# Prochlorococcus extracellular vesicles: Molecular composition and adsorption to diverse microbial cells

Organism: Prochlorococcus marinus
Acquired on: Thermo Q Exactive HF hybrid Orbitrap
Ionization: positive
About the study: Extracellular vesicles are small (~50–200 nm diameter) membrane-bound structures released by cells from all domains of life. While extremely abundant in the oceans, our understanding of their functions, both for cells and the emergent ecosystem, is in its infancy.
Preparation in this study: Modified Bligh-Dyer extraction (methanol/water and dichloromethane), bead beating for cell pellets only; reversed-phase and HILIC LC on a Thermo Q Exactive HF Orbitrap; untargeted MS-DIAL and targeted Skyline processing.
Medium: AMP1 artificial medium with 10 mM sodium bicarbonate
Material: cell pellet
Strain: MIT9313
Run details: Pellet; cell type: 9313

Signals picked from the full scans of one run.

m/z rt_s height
165.521 533 3.2e5
166.626 533 3.1e5
94.066 533 2.3e5
411.065 533 1.5e5
204.028 534 7.1e5
156.042 534 3.8e5
110.055 534 2.9e5
138.066 534 2.5e5
394.133 534 2.2e5
186.038 534 1.6e5
165.114 534 1.5e5
172.080 534 1.5e5
191.093 534 1.3e5
165.077 534 1.2e5
84.045 534 1.1e5
180.088 534 1.0e5
166.151 534 1.0e5
399.142 534 8.8e4
226.016 534 8.4e4
165.998 534 8.0e4
189.052 535 2.1e5
485.004 535 2.0e5
81.045 535 1.7e5
435.106 535 1.2e5
360.965 535 1.1e5
285.971 535 8.6e4
487.000 535 8.5e4
277.152 535 8.1e4
181.083 536 5.7e5
107.024 536 4.6e5
281.977 536 4.3e5
518.172 536 4.0e5
377.160 536 4.0e5
127.050 536 2.0e5
94.041 536 1.9e5
181.108 536 1.2e5
270.148 536 1.0e5
277.022 537 4.6e5
137.046 537 3.9e5
120.056 537 3.8e5
